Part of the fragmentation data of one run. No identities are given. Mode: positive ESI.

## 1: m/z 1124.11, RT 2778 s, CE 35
892.05, 1000
991.90, 745

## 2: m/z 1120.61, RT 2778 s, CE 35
751.87, 1000
801.53, 731
922.60, 678

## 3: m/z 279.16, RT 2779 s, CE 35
148.93, 250
163.17, 30
166.97, 73
204.85, 1000
218.91, 73
235.89, 36
244.03, 69
251.17, 85
261.11, 67

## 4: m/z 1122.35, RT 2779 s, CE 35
302.94, 395
395.79, 234
443.09, 125
687.25, 232
778.39, 694
798.07, 114
801.46, 352
878.19, 439
889.83, 84
971.72, 373
990.15, 1000
1006.49, 307
1083.68, 518
1122.05, 170

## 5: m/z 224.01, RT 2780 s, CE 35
175.12, 57
177.71, 75
179.12, 72
182.95, 1000
188.69, 77
206.04, 159
207.19, 407

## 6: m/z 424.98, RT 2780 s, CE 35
110.73, 152
155.01, 153
230.22, 348
327.18, 264
384.36, 224
388.97, 379
393.08, 90
407.16, 213
412.85, 1000

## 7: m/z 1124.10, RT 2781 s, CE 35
517.48, 516
699.09, 1000
992.18, 731
1020.79, 890

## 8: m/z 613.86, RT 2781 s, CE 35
393.12, 783
511.36, 828
542.23, 637
555.84, 361
587.01, 1000
595.21, 295
596.53, 504

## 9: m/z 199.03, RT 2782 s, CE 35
83.00, 100
97.04, 174
97.72, 155
106.97, 398
111.17, 169
113.83, 237
117.14, 148
121.04, 99
134.60, 156
138.02, 97
157.92, 1000

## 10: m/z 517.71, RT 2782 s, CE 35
235.17, 1000
294.74, 353
414.44, 445

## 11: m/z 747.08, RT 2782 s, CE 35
224.32, 1000
372.57, 662

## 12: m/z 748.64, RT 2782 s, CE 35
622.15, 922
711.08, 1000

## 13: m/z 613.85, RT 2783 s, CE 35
422.77, 604
444.19, 604
578.21, 286
588.91, 1000
594.42, 370

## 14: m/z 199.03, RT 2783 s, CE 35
80.92, 235
96.83, 127
107.06, 108
109.04, 119
110.12, 27
110.75, 68
114.96, 33
125.02, 116
127.99, 24
139.10, 56
139.81, 70
157.88, 1000
181.07, 338

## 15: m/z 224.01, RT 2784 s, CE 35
178.22, 59
180.07, 27
182.86, 1000
193.09, 27
195.90, 23
200.77, 83
206.23, 45
207.09, 403
208.15, 22

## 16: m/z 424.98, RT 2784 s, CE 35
198.64, 101
230.89, 90
262.22, 180
311.44, 148
335.90, 34
371.32, 303
389.58, 106
397.08, 61
406.27, 105
407.25, 1000
409.28, 109

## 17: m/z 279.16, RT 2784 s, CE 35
166.99, 136
204.87, 1000
223.30, 64
237.89, 32
261.15, 205

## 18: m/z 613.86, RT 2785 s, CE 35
594.86, 1000
596.59, 413

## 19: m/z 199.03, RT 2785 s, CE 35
82.96, 153
97.05, 462
110.04, 91
111.11, 381
114.01, 64
124.19, 206
126.86, 55
135.78, 73
137.15, 131
140.96, 153
142.37, 127
152.82, 222
157.93, 1000
180.98, 256

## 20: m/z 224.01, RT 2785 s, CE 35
164.70, 31
178.06, 25
182.23, 57
182.92, 1000
200.82, 82
207.15, 201
223.69, 31

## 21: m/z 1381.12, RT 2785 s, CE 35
553.24, 1000

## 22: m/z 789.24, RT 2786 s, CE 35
337.87, 669
600.89, 688
603.58, 583
633.18, 256
769.05, 1000

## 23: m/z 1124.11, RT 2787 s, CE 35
583.43, 1000
679.17, 361
880.04, 516
1087.82, 770

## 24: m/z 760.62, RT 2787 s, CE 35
687.19, 435
714.21, 122
724.42, 591
735.34, 129
736.11, 104
748.94, 1000
753.06, 129

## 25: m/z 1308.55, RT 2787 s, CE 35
625.85, 1000

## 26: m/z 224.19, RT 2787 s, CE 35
182.87, 1000
192.75, 79
200.90, 88
207.13, 712

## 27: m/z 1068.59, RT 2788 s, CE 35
753.15, 221
822.98, 261
931.04, 268
962.59, 302
1000.58, 936
1050.51, 1000

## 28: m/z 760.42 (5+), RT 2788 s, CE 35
1951.51, 198
1962.44, 173
1965.88, 224
1966.59, 331
1968.92, 1000
1977.93, 628
1979.59, 363
1981.21, 291
1983.41, 248
1985.82, 455
1989.23, 512
1993.57, 579
1996.05, 317
1999.31, 947

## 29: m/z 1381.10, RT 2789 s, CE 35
373.83, 1000

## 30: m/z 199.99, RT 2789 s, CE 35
100.09, 68
120.82, 76
122.20, 42
158.03, 119
158.94, 1000
181.85, 475

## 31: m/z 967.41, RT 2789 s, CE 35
376.34, 511
627.91, 1000

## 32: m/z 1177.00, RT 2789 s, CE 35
1060.69, 1000

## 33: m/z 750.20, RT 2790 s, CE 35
591.60, 738
618.57, 290
684.38, 1000

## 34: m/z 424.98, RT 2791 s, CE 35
190.92, 151
283.33, 263
290.96, 126
296.73, 186
301.48, 142
322.94, 141
326.54, 164
337.43, 131
368.05, 193
389.38, 685
392.08, 119
398.11, 261
405.81, 644
407.15, 1000

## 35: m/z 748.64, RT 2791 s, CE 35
728.13, 1000

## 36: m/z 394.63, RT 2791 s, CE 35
145.07, 153
307.35, 1000
352.57, 87
359.33, 139
377.53, 126

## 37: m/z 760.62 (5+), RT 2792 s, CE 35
1844.55, 322
1918.06, 297
1921.09, 634
1937.79, 335
1942.09, 367
1965.46, 1000
1972.17, 421
1976.22, 253
1977.60, 327
1981.05, 268
1988.85, 827
1994.50, 251
1997.61, 602
1999.72, 481

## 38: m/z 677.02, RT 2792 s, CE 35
515.97, 923
641.42, 1000

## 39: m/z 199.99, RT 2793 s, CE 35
93.67, 123
97.67, 88
122.32, 59
158.85, 1000
176.44, 83
182.34, 71

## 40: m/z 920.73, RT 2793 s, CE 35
590.26, 550
630.42, 1000
716.98, 396

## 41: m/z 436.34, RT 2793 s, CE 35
133.14, 372
260.14, 291
264.99, 438
292.99, 479
327.13, 291
331.20, 396
348.92, 163
382.24, 203
391.00, 968
396.73, 162
404.98, 1000
415.79, 148
428.34, 397

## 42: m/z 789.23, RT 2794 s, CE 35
384.12, 233
557.72, 1000
682.67, 229
731.54, 201
750.96, 123
771.50, 141

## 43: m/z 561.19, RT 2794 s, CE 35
461.50, 155
471.37, 153
507.18, 211
515.84, 1000
518.97, 462
519.73, 470
530.17, 327
534.40, 930

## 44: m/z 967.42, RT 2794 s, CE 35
522.47, 390
925.72, 1000
927.29, 383

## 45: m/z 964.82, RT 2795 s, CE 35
663.08, 495
712.23, 518
751.93, 1000
809.49, 370
828.60, 306

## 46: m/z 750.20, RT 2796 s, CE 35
453.94, 1000
617.86, 641

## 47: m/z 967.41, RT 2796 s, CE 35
558.74, 1000
871.62, 637

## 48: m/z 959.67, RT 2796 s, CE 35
332.94, 1000

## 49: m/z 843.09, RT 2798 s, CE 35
305.09, 552
700.10, 266
769.29, 424
810.23, 1000
824.34, 795

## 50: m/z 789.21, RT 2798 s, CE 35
406.35, 448
603.14, 417
770.21, 1000

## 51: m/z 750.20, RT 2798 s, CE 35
435.42, 1000

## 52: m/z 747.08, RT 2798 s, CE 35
729.99, 1000

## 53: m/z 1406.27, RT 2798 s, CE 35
582.09, 1000
1279.86, 556

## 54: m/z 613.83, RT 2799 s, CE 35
442.23, 286
451.42, 793
531.94, 1000
573.07, 820
595.56, 938
597.16, 355

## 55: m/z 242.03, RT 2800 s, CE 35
180.17, 225
181.80, 127
185.09, 239
200.93, 1000
223.15, 261
224.37, 591

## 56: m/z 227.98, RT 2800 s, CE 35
170.18, 51
182.11, 22
186.91, 1000
209.89, 24
219.09, 28

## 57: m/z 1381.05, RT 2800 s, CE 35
395.71, 1000
1159.83, 420
1363.24, 115
1366.42, 239

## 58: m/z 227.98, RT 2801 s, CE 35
186.92, 1000
191.31, 29
197.77, 50
200.00, 28
210.04, 99

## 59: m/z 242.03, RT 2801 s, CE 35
140.00, 62
200.96, 1000
210.93, 81
213.05, 132
224.20, 127

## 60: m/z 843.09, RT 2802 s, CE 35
350.16, 1000
678.22, 286

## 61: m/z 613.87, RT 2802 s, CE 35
165.73, 505
523.03, 729
581.33, 267
594.88, 704
596.01, 1000

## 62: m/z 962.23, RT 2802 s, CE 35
349.55, 1000
735.60, 328

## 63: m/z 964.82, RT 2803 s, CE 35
825.34, 120
906.34, 1000
947.18, 239

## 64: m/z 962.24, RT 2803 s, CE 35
316.39, 126
866.03, 1000
902.86, 177
944.59, 556

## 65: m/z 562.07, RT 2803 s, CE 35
385.81, 250
506.75, 250
517.95, 1000
543.54, 704

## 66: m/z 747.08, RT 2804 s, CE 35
423.18, 517
737.61, 1000

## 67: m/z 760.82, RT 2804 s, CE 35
491.51, 353
641.01, 266
717.38, 284
724.77, 1000
748.77, 982
760.52, 107

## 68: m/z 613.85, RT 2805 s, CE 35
457.90, 296
501.14, 201
558.20, 371
577.50, 1000
582.97, 346
596.10, 572

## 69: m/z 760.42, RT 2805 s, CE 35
469.23, 1000
723.94, 141

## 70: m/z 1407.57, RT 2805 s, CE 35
429.62, 370
798.17, 417
906.94, 758
982.03, 470
1172.71, 1000

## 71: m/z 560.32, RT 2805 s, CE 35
541.43, 503
542.25, 1000

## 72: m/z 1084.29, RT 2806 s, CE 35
500.23, 315
965.21, 1000
966.05, 160

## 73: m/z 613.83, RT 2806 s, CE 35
249.28, 413
472.64, 261
484.52, 150
551.63, 535
567.68, 221
571.88, 453
595.42, 258
599.95, 176
613.85, 1000

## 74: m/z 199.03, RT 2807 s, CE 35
78.84, 137
82.18, 312
83.02, 234
93.05, 497
95.83, 304
114.02, 478
124.79, 132
135.04, 132
139.01, 676
142.06, 209
156.24, 284
158.00, 558
178.87, 365
181.02, 1000

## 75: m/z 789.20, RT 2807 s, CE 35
586.09, 821
603.45, 332
623.94, 1000
735.84, 271
758.13, 810

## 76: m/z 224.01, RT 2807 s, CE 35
180.98, 33
182.05, 24
182.88, 1000
201.09, 36
207.13, 644

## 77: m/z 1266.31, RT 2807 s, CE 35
676.26, 361
822.58, 73
1057.83, 288
1131.80, 436
1249.82, 1000

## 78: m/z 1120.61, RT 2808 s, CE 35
368.20, 183
554.94, 148
757.34, 1000
1098.17, 865

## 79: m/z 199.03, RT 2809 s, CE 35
70.81, 137
82.86, 85
83.93, 103
96.83, 219
98.09, 120
110.94, 152
115.08, 114
120.88, 180
157.99, 1000
163.00, 217
179.99, 267
180.98, 469
190.23, 110
193.79, 80

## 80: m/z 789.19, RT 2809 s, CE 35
456.94, 501
589.09, 554
743.48, 492
745.24, 1000
750.32, 196
750.94, 453
771.05, 780

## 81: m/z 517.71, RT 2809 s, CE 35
499.12, 1000

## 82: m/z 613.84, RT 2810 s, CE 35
407.23, 222
441.20, 241
523.41, 1000
576.31, 380
577.09, 603
580.11, 233
595.49, 390

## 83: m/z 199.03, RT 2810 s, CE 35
71.15, 188
95.02, 294
97.13, 368
106.97, 213
111.77, 263
121.11, 440
122.02, 257
124.04, 276
152.94, 680
156.14, 199
158.00, 1000
159.34, 194
164.19, 252
181.18, 524

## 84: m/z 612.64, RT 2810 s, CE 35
462.34, 250
508.22, 323
548.97, 1000
594.51, 940

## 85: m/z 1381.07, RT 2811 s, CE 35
785.94, 1000
1331.52, 1000

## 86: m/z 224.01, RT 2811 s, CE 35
181.84, 38
182.89, 1000
192.91, 46
206.67, 254
207.36, 94
223.97, 26

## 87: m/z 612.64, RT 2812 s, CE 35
394.40, 299
525.41, 636
556.74, 311
566.24, 129
577.69, 89
583.12, 1000
594.40, 442

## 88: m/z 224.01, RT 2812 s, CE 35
152.96, 46
178.06, 60
181.66, 182
182.97, 1000
193.13, 31
206.13, 107
207.06, 409
208.03, 34

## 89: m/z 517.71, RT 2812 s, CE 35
220.09, 562
436.22, 536
500.26, 1000

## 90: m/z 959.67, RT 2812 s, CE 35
371.74, 182
402.40, 227
445.50, 1000
924.38, 319

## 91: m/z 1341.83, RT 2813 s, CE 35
467.96, 378
498.60, 422
526.18, 1000
902.26, 915

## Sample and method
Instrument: LTQ-FT (Thermo Fisher Scientific)
This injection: blank injection
Dataset: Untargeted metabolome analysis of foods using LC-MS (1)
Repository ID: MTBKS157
